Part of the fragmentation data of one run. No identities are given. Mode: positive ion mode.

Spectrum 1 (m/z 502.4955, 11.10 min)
167.1419  38;
171.0764  40;
191.1800  40;
201.1599  40;
207.2115  58;
241.0470  40;
257.3062  41;
260.2515  81;
263.2813  38;
266.2839  43;
269.2662  81;
282.2808  42;
289.2554  38;
370.3533  39;
375.3358  43;
376.3532  48;
394.3027  40;
446.2144  41;
459.3656  38;
499.5519  38;
500.4054  40;
500.5184  100

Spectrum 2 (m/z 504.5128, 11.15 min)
121.0975  7;
127.1096  7;
136.0702  8;
237.1063  9;
241.2691  7;
242.2799  8;
255.1200  9;
265.1101  7;
268.2621  12;
268.2940  15;
269.2629  8;
277.2547  9;
307.1108  8;
399.2286  9;
408.4207  7;
459.3441  7;
461.3228  8;
488.2199  8;
501.5221  16;
502.3784  13;
502.5027  9;
504.5171  100

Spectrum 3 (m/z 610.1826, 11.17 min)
147.0634  11;
149.0425  12;
221.0831  17;
222.0861  9;
239.0939  23;
240.0908  9;
265.2688  8;
266.9964  13;
281.0479  13;
282.3137  11;
285.0074  18;
299.0578  18;
301.0616  8;
338.3362  8;
355.0693  100;
356.0708  24;
357.0639  18;
415.0349  17;
416.0412  12;
418.9944  15;
520.5724  9;
607.4854  9

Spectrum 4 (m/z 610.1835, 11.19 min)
147.0674  11;
149.0448  15;
221.0829  21;
222.0851  7;
239.0950  12;
266.9972  13;
267.9991  10;
281.0473  13;
282.3126  16;
285.0080  24;
287.0050  7;
299.0595  25;
300.0602  10;
326.9651  7;
344.9700  7;
355.0693  100;
356.0682  52;
357.0659  17;
400.9824  11;
415.0339  13;
416.0347  8;
417.0389  10

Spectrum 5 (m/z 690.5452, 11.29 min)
124.0869  21;
125.0831  12;
128.1228  13;
135.1123  11;
152.0826  23;
152.1047  12;
154.1242  14;
192.0722  11;
211.0558  13;
218.1732  11;
283.3095  13;
318.2230  12;
396.4187  12;
404.3185  11;
438.2810  13;
539.6315  12;
552.5040  12;
561.4973  11;
654.4401  12;
687.6292  13;
688.6788  25;
690.5438  100

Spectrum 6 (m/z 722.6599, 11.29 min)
120.9636  15;
124.0859  15;
125.0699  16;
133.0820  15;
175.1073  15;
184.0748  63;
185.0758  14;
249.1455  16;
296.2392  16;
322.2821  17;
361.2824  27;
362.2719  15;
466.5408  50;
520.5643  16;
578.5135  23;
605.5447  20;
627.5270  29;
666.6152  18;
702.7540  15;
720.5469  23;
720.5581  36;
722.6586  100

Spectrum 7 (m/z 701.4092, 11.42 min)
133.0885  8;
134.0144  9;
177.1092  10;
180.0660  8;
183.9089  10;
184.0733  93;
208.1341  7;
251.2959  12;
290.2539  7;
292.7418  7;
297.0809  7;
325.2755  8;
326.3089  10;
364.2653  8;
536.5775  10;
560.4978  10;
562.5161  8;
576.4891  7;
579.9515  8;
633.4786  9;
685.4361  10;
701.4108  100

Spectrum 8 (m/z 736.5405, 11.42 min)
132.0974  11;
164.0111  15;
174.1507  14;
175.1516  10;
184.0716  100;
185.0808  22;
195.0255  11;
338.3291  12;
348.3148  9;
466.5649  13;
551.3273  27;
552.3561  9;
561.4968  10;
607.3978  23;
608.3969  10;
663.4492  22;
664.4619  16;
676.5772  8;
732.5095  9;
732.6489  11;
733.6398  13;
734.5631  13

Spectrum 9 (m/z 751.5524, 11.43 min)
89.1076  15;
105.1080  19;
170.9674  21;
181.1908  16;
184.0725  18;
210.0515  16;
210.1206  20;
273.2215  15;
291.2302  16;
496.2654  36;
551.3210  37;
552.3276  22;
607.3917  93;
607.5903  16;
608.3871  36;
656.0364  21;
663.4462  58;
664.4490  28;
685.4339  100;
686.4401  53;
709.3818  21;
751.5490  17

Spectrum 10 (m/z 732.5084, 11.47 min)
124.9984  6;
126.1367  6;
138.0813  8;
184.0718  100;
185.0740  11;
193.0070  5;
307.2681  5;
339.2843  5;
457.4722  5;
551.3456  6;
562.5904  7;
592.5676  6;
607.3959  5;
663.4573  15;
664.4458  5;
665.4597  5;
687.4399  48;
688.4440  50;
688.5883  6;
689.4327  14;
690.4333  5;
730.5956  5

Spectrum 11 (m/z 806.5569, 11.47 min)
101.0716  15;
123.0657  12;
140.0814  15;
140.1148  11;
141.0785  15;
141.1013  24;
142.0383  10;
142.1219  14;
143.0811  47;
143.1197  15;
144.0781  21;
144.1125  100;
145.0882  12;
145.1320  16;
145.1729  11;
146.1552  11;
147.0526  14;
147.0959  21;
148.0831  13;
184.0710  34;
247.2441  11;
736.5345  10

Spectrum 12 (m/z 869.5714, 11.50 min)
137.1345  4;
148.0956  3;
149.0662  4;
150.0636  7;
165.1115  13;
166.0951  4;
166.1192  4;
177.0960  3;
204.1174  7;
204.1468  5;
205.0795  3;
205.1018  5;
206.0988  7;
206.1260  11;
206.1907  6;
207.1232  100;
207.1690  4;
208.1060  28;
209.1038  35;
210.1111  5;
211.1466  3;
452.2781  4

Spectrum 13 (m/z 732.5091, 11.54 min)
124.9984  12;
184.0720  100;
185.0752  11;
293.2455  11;
333.3200  10;
339.3034  12;
466.5367  11;
488.5017  12;
536.5684  11;
561.5109  13;
591.5370  15;
607.8011  12;
639.5071  12;
663.4529  14;
673.5350  13;
686.4462  37;
687.4406  86;
688.4412  78;
688.5278  15;
689.4515  21;
690.4644  14;
705.4480  13

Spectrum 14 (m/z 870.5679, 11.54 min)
124.0873  9;
149.0695  5;
150.0700  5;
151.0757  5;
165.1146  13;
166.0981  14;
167.0958  6;
204.0134  5;
204.1238  7;
204.1428  7;
205.1510  6;
206.1257  11;
207.1221  100;
208.1051  43;
208.1468  9;
209.1042  45;
210.0811  7;
210.1150  11;
211.0979  8;
213.1123  5;
213.1950  5;
685.4390  6

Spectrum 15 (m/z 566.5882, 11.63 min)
109.1022  20;
149.0235  16;
199.2400  16;
205.0823  16;
254.2814  19;
262.2503  16;
266.2801  18;
269.2990  19;
282.3143  75;
283.3163  53;
284.2560  15;
284.2940  15;
311.2891  20;
312.3193  19;
466.5293  16;
492.5670  16;
510.5624  30;
520.5782  100;
521.5829  47;
523.5699  17;
548.5797  34;
564.6252  20

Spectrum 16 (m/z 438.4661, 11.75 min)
98.0960  11;
106.0742  12;
123.0414  12;
123.0835  10;
153.1014  12;
176.0658  10;
184.1732  11;
186.1886  13;
200.1981  20;
200.2178  11;
214.2169  17;
257.1216  12;
257.2841  14;
266.2770  11;
268.3018  11;
280.3033  14;
284.2935  16;
312.3234  34;
349.2059  14;
382.2035  11;
410.4486  12;
438.4658  100

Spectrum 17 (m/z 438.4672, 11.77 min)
101.0615  16;
112.1157  12;
127.0873  13;
148.0327  13;
166.0951  11;
172.1331  11;
200.1965  12;
214.2208  10;
215.1295  10;
228.2284  15;
235.2125  11;
239.0882  11;
242.2451  10;
280.3033  20;
281.1848  11;
295.3257  12;
309.2644  10;
312.3268  38;
392.3199  12;
436.1849  12;
436.2721  11;
438.4659  100

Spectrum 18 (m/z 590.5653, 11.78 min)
111.0909  18;
124.0733  22;
162.0516  15;
189.0586  19;
206.9970  22;
219.0956  21;
264.2694  15;
265.1460  22;
299.3225  16;
306.2742  16;
323.2957  19;
325.3168  23;
328.3331  16;
393.2812  18;
400.0994  17;
415.4375  18;
514.1738  19;
531.4460  16;
587.5424  22;
588.5094  28;
588.6352  18;
590.5623  100

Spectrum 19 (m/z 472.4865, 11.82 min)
118.0803  8;
122.0950  12;
124.0878  11;
135.0034  10;
165.1102  8;
193.0815  9;
197.0769  9;
219.2016  9;
235.0814  10;
253.1586  8;
281.1314  8;
335.0716  9;
343.2320  10;
374.2123  10;
381.3838  9;
429.2954  8;
429.3654  10;
451.3611  10;
469.5408  31;
470.3761  22;
470.5468  19;
472.4860  100

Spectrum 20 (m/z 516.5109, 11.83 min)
119.0717  9;
124.0888  7;
131.0872  7;
135.1166  9;
149.1331  9;
172.1156  8;
177.1277  9;
207.1430  8;
217.1169  8;
240.2638  7;
242.2474  8;
243.2094  8;
254.2466  31;
255.2496  12;
280.1224  8;
282.2825  13;
405.3295  8;
473.3222  9;
483.2433  10;
500.4859  7;
510.7581  9;
514.5328  100

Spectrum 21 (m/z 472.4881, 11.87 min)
111.0825  4;
132.1043  4;
172.1131  4;
175.0728  5;
198.0858  6;
308.3424  5;
331.0665  4;
366.1499  4;
375.3325  4;
385.1436  4;
411.4321  4;
418.1937  5;
427.1565  4;
427.4154  4;
429.2751  4;
429.3616  6;
469.5429  22;
469.7736  5;
470.3707  4;
470.5086  6;
470.5506  5;
472.4865  100

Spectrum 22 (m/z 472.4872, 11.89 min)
113.0966  5;
132.1042  7;
165.1281  4;
172.1293  5;
178.1319  4;
216.1835  5;
277.1856  5;
285.0315  4;
299.1988  4;
346.2736  4;
348.0886  5;
386.3656  4;
403.3069  4;
405.2975  5;
469.3086  4;
469.4013  4;
469.4421  4;
469.5420  14;
470.3298  5;
470.5463  7;
470.9293  4;
472.4865  100

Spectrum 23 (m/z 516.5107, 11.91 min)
95.0835  8;
107.0838  7;
118.0889  10;
151.1251  9;
203.9763  8;
205.0509  9;
233.1467  9;
264.2657  9;
268.2853  7;
274.2113  10;
279.1249  10;
317.1449  9;
325.3326  7;
383.2571  11;
401.3328  7;
426.3346  8;
471.3172  9;
483.5052  9;
495.6541  13;
499.5076  8;
513.5792  17;
514.5340  100

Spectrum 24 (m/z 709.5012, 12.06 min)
118.0890  21;
123.0370  20;
165.0490  18;
165.0949  23;
172.0729  19;
184.0849  23;
190.1207  20;
214.0841  17;
284.2701  17;
327.2312  32;
375.1398  19;
435.3883  23;
482.5209  26;
496.5356  17;
579.9740  37;
641.5143  100;
641.8369  18;
642.5115  51;
643.5186  26;
645.5721  18;
667.2658  22;
706.6024  20

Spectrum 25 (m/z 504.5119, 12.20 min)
105.0693  22;
109.0990  23;
162.0491  22;
181.0865  25;
193.1312  20;
205.0767  21;
242.2802  19;
256.2584  21;
268.2993  28;
270.3277  25;
282.3160  19;
299.0475  25;
301.1827  23;
415.1662  17;
457.4007  24;
458.4207  21;
501.5148  22;
501.5494  17;
502.3909  17;
502.4698  42;
502.5094  29;
504.5155  100

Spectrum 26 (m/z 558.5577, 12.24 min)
122.1015  11;
152.1238  11;
158.8985  9;
207.1199  9;
207.1799  8;
216.9175  9;
253.2185  10;
255.2884  9;
269.2474  8;
306.2753  10;
307.2816  9;
314.2660  8;
357.2645  8;
421.2434  8;
459.3698  9;
516.5204  11;
517.5111  11;
520.5771  13;
542.4967  11;
553.9656  11;
556.5793  35;
558.5567  100

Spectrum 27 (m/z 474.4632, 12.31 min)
109.1009  5;
124.0820  6;
136.0725  5;
149.0549  5;
154.1311  6;
160.0030  6;
205.0565  5;
207.1313  5;
217.1899  6;
261.1116  5;
313.2088  5;
349.1720  5;
363.1502  6;
399.2921  6;
415.2062  5;
431.3403  8;
434.2643  5;
434.3223  5;
471.3248  6;
471.3959  5;
472.3206  8;
472.4868  100

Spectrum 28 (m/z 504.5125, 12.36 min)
99.0826  12;
105.0690  10;
111.1136  10;
135.1093  9;
168.8679  10;
173.0553  9;
226.2528  11;
233.2301  9;
242.2516  9;
245.1128  10;
259.2455  12;
268.2943  14;
269.3058  9;
284.2967  11;
342.3218  9;
359.2957  10;
365.1943  11;
455.3215  9;
475.5030  16;
501.3398  15;
502.4969  16;
504.5101  100

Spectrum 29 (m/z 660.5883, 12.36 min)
111.1178  48;
112.0901  21;
123.0967  28;
124.0879  55;
125.0800  22;
127.1474  23;
133.0879  22;
139.0965  26;
166.0972  37;
167.1030  24;
181.1340  21;
216.9141  22;
224.2389  24;
282.2784  28;
292.2921  51;
494.5613  52;
510.5555  31;
532.5816  23;
599.5168  32;
657.4099  22;
658.6086  37;
660.5899  100

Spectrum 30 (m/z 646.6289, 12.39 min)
109.1008  6;
110.0726  6;
112.1196  7;
123.1006  7;
124.0862  9;
126.0640  7;
193.0230  6;
225.1032  6;
234.8919  6;
252.2701  13;
264.2671  100;
264.3141  7;
282.2796  10;
282.3219  6;
292.3037  10;
527.4651  7;
536.5789  9;
538.6273  7;
632.6210  9;
644.5659  9;
644.6086  14;
646.6207  25

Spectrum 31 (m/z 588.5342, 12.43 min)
55.0842  11;
107.0592  11;
123.1230  10;
124.0866  10;
136.1144  12;
137.1042  12;
140.0880  9;
155.0952  11;
166.0951  9;
180.0793  9;
207.1229  9;
264.2694  9;
280.7482  8;
307.3107  20;
308.2971  40;
309.2958  9;
325.3191  32;
326.3207  20;
585.5334  18;
585.6292  18;
586.5363  22;
588.5333  100

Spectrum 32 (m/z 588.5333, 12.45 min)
125.0895  5;
138.1007  5;
183.0607  5;
194.0827  5;
260.0369  5;
263.1750  5;
264.2633  10;
279.1893  5;
308.2949  18;
309.2948  8;
313.2838  6;
325.3211  16;
341.2019  5;
473.3654  5;
491.2560  5;
544.5333  7;
544.6246  6;
583.9847  5;
585.5327  16;
586.5403  5;
586.6039  7;
588.5338  100

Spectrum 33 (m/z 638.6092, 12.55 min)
165.1638  6;
175.1410  7;
194.1546  6;
207.1199  7;
250.2577  6;
252.2639  19;
260.2355  6;
264.2661  100;
265.2708  28;
282.2770  21;
282.3174  6;
354.3794  9;
356.3567  7;
357.3736  6;
365.3852  6;
384.3438  9;
508.5318  10;
524.5573  6;
593.5884  7;
602.5746  8;
619.6221  7;
635.5889  7

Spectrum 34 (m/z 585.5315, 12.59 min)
130.1259  13;
170.1882  11;
254.2839  16;
255.2859  11;
280.2617  12;
282.3196  11;
298.3085  15;
307.3102  14;
311.2971  16;
312.3016  13;
315.2145  11;
316.3308  11;
325.3225  14;
453.4915  11;
519.3745  12;
544.5496  22;
545.5417  20;
568.5745  11;
582.5902  19;
583.4074  12;
583.5854  35;
585.5309  100

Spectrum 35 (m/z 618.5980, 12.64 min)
125.0782  11;
139.0873  10;
154.1335  13;
166.0923  16;
217.9493  10;
253.1362  11;
264.2689  23;
280.9111  10;
282.3268  12;
284.2988  10;
288.3127  11;
343.2720  11;
492.5693  10;
522.2101  11;
522.5645  22;
536.0519  10;
576.5948  11;
600.6171  11;
615.5794  15;
616.5747  25;
616.6606  10;
618.5983  100

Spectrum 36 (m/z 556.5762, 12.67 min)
227.2649  9;
254.2772  22;
262.1468  7;
268.2914  7;
269.2987  7;
278.2086  8;
282.3152  11;
283.3170  14;
284.2890  7;
284.3174  8;
287.1626  7;
287.3109  7;
337.0571  7;
457.5135  7;
467.5435  9;
470.4581  7;
483.5352  7;
494.5601  16;
553.4037  7;
554.4471  8;
554.5651  100;
556.5818  31

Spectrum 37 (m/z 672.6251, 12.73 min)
118.0868  10;
148.9362  9;
166.0951  8;
181.1132  9;
184.0976  10;
190.1014  10;
207.1343  8;
216.9235  9;
264.2597  11;
279.1549  9;
292.2987  8;
313.3035  9;
333.2328  8;
341.3084  10;
342.2603  8;
359.2251  8;
377.2526  9;
398.8001  10;
403.3267  10;
555.5300  9;
670.5690  8;
672.6260  100

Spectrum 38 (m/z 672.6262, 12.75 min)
97.1024  11;
111.0931  9;
207.0946  10;
219.2048  10;
265.2791  10;
307.2300  11;
308.3391  9;
325.2566  10;
327.2220  9;
410.1671  10;
413.2933  11;
482.5187  12;
485.3219  9;
494.5601  12;
539.6079  10;
556.5621  9;
613.3723  10;
653.6260  9;
669.3942  9;
669.6154  10;
670.4335  9;
672.6280  100

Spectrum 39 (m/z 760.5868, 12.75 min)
123.1165  4;
158.9669  3;
162.9996  3;
173.1606  4;
184.0727  100;
185.0783  11;
186.0803  4;
286.2816  3;
286.3187  4;
305.2887  3;
313.2666  4;
323.1711  3;
327.2975  4;
378.4008  4;
480.5600  4;
494.5665  20;
495.5632  5;
497.5555  3;
573.4834  3;
758.5784  5;
758.6449  3;
760.5848  4

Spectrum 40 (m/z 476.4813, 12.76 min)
95.0856  16;
106.0723  15;
111.0680  15;
119.0849  15;
124.0867  19;
147.0525  19;
195.9903  15;
198.2258  18;
214.2444  16;
225.1070  17;
237.1957  14;
239.0393  16;
256.2613  20;
329.2173  22;
432.3328  14;
432.4568  15;
449.4832  27;
456.3549  18;
472.2724  16;
474.4653  16;
474.4979  22;
476.4813  100

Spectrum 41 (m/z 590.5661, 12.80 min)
130.1602  7;
256.2711  8;
261.0445  8;
262.2547  13;
268.3018  13;
282.3026  7;
286.3183  9;
307.3078  20;
308.2939  62;
309.2990  22;
324.3224  7;
325.3172  26;
326.3213  14;
347.0359  8;
385.1863  7;
490.5337  7;
494.5901  7;
495.5748  11;
588.3598  9;
588.5295  23;
588.6037  12;
590.5660  100

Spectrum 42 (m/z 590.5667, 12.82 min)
140.1278  14;
142.1281  11;
200.0937  11;
262.2518  12;
279.1579  13;
280.2717  12;
305.2427  24;
307.3073  32;
308.2930  100;
309.2964  31;
325.3209  56;
343.3124  11;
346.3136  11;
477.2133  11;
490.5461  11;
527.8218  13;
573.3723  11;
587.4898  14;
588.5338  51;
588.5967  14;
588.6163  16;
590.5648  73

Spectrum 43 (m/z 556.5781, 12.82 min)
130.1590  13;
163.0499  11;
166.0948  30;
167.0647  11;
216.9671  12;
224.1470  11;
226.2520  11;
254.2801  53;
255.2861  28;
282.3139  32;
283.3231  33;
286.3145  16;
287.3177  12;
311.1336  14;
331.2792  15;
465.5201  18;
494.5563  32;
507.5548  12;
535.6054  15;
536.5674  13;
554.5674  100;
556.5787  39

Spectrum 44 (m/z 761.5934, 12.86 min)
95.0950  4;
122.0948  4;
149.1301  5;
151.1127  4;
162.9966  5;
175.0960  4;
184.0724  100;
184.2026  4;
185.0755  13;
191.1551  4;
267.8749  4;
392.3389  4;
438.1502  4;
494.5679  17;
495.5609  4;
496.5701  7;
511.0403  4;
523.5964  6;
528.5024  4;
757.6857  4;
758.5522  6;
759.6117  4

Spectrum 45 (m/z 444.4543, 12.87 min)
96.0550  9;
116.0540  9;
123.0411  10;
130.1576  13;
157.0793  8;
164.9157  10;
201.0480  8;
207.1739  8;
218.9157  8;
222.1038  10;
233.1918  10;
297.3475  10;
307.0303  9;
359.1866  8;
362.3660  10;
377.8505  9;
399.3552  9;
406.2696  8;
429.1543  10;
442.1371  9;
442.2540  9;
444.4552  100

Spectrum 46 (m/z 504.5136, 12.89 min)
105.0812  8;
118.0886  10;
123.1160  7;
125.0936  10;
175.0091  6;
193.0080  6;
194.0822  8;
219.1539  9;
231.2076  9;
264.2687  9;
270.3211  7;
352.2166  6;
392.3858  6;
401.3399  9;
411.3621  8;
435.3082  7;
446.3185  13;
461.3567  6;
501.5300  17;
502.4679  8;
502.5198  6;
504.5129  100

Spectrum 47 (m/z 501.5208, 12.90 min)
136.0885  14;
177.1299  10;
194.1237  12;
197.1154  10;
238.2491  10;
254.2802  12;
269.3049  10;
287.1961  10;
300.2821  12;
309.0504  10;
327.2173  10;
339.1807  10;
340.2909  11;
361.1295  12;
452.4840  10;
498.5721  49;
498.6583  12;
499.2711  11;
499.3199  13;
499.4073  14;
499.5598  10;
501.5177  100

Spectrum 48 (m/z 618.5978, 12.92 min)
112.0882  9;
124.0842  7;
132.0995  8;
248.1948  9;
256.2640  8;
264.2664  13;
282.2789  11;
283.3019  9;
327.1313  9;
331.3155  8;
433.2416  8;
487.3989  9;
494.5635  13;
521.2430  8;
534.5756  9;
600.6025  9;
601.4182  8;
616.5599  10;
616.5723  17;
616.5865  22;
616.6740  9;
618.5998  100

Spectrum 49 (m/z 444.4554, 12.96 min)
118.0889  5;
135.0056  4;
151.0786  4;
151.1104  5;
165.0871  4;
182.1203  4;
195.1058  4;
235.1300  4;
270.0268  4;
285.2191  5;
291.2265  4;
296.3307  4;
311.1443  4;
319.1056  4;
352.3628  5;
357.2344  4;
379.2744  4;
385.3147  4;
389.3366  4;
406.4826  5;
442.2381  4;
444.4555  100

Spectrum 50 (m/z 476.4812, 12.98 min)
109.1010  8;
111.1181  8;
135.0034  7;
155.1001  8;
165.1306  9;
167.1163  9;
199.2203  8;
228.2373  7;
240.2637  7;
249.2170  8;
268.2918  7;
282.2758  9;
294.3118  8;
308.2233  7;
328.1607  7;
333.2036  9;
342.1535  8;
347.1802  8;
367.0934  10;
449.4852  9;
474.3519  7;
476.4824  100

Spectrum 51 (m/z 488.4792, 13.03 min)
123.0389  10;
125.0693  10;
156.9797  7;
163.1514  10;
185.1291  7;
192.1265  8;
211.1329  8;
216.9200  7;
223.1777  7;
228.2580  7;
238.1112  7;
255.2818  11;
286.3211  11;
321.1754  7;
353.1017  8;
374.3770  8;
377.3523  7;
431.3152  7;
467.5263  8;
485.5334  8;
486.4306  8;
486.5022  100

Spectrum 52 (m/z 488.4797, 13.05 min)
110.0580  9;
122.0992  12;
124.0908  8;
147.0351  10;
166.0871  16;
175.0302  10;
193.0866  9;
221.0032  9;
240.2664  8;
266.2829  11;
298.1297  10;
307.1956  13;
310.2155  8;
439.9788  8;
444.3890  17;
445.3660  8;
465.5254  9;
469.3764  10;
485.5406  14;
486.3928  8;
486.4978  100;
488.4800  20

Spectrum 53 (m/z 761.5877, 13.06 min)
138.1230  3;
164.0184  4;
184.0732  100;
185.0754  10;
258.9859  3;
279.0880  3;
290.9413  3;
291.9832  3;
418.3755  3;
420.8881  3;
430.1352  3;
466.4051  3;
494.5600  12;
495.5643  6;
510.5607  3;
512.1508  3;
538.6137  3;
758.5740  4;
758.6306  3;
759.5893  5;
759.6666  4;
761.5845  4

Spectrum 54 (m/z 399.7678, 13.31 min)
93.0723  17;
121.0974  16;
184.0759  63;
215.9960  20;
248.2509  17;
255.9998  21;
264.2646  31;
266.1434  16;
283.1443  20;
295.1956  22;
311.2071  17;
313.2023  42;
319.1922  52;
320.2021  30;
321.2067  39;
331.2120  19;
337.2039  81;
339.2173  100;
340.2255  21;
357.2287  25;
366.2249  20;
371.2642  34

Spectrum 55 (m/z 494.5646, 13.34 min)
112.1154  3;
167.0671  4;
234.9589  4;
242.2799  4;
264.2688  5;
277.9267  4;
302.8471  3;
308.8757  4;
313.2021  4;
322.0950  3;
326.8852  4;
328.9402  4;
336.8343  4;
337.2066  4;
353.2136  4;
381.3984  4;
389.2066  3;
407.3280  4;
409.1355  4;
444.3385  4;
478.3246  5;
494.5640  100

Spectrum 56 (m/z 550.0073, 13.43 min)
113.9637  24;
115.9598  100;
133.9692  30;
174.0637  19;
248.8979  19;
250.9362  34;
291.0430  20;
360.0237  21;
370.0430  21;
374.4577  21;
388.8069  20;
411.3745  19;
416.1745  21;
461.7713  23;
462.8869  20;
480.4974  25;
498.5033  25;
498.9916  21;
509.9893  19;
510.0519  24;
519.0051  24;
519.5148  25

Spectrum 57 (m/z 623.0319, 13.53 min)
152.0525  32;
163.9445  35;
196.9592  34;
215.0620  35;
216.9113  40;
263.1487  29;
289.9451  31;
306.0627  37;
315.9312  44;
377.9935  39;
393.9785  38;
396.8682  32;
406.6864  30;
413.0211  36;
416.9655  34;
427.1839  39;
432.8522  34;
478.9820  31;
487.3676  42;
538.8719  34;
540.0024  44;
623.0276  100

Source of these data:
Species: Homo sapiens
MS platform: maXis
Run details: material: cystic fibrosis sputum; dose: pH 7; clinical group: cystic fibrosis; treatment: culture in medium at set pH
Dataset: WinCF pH Experiment Dec 2015
Keywords: Cystic Fibrosis
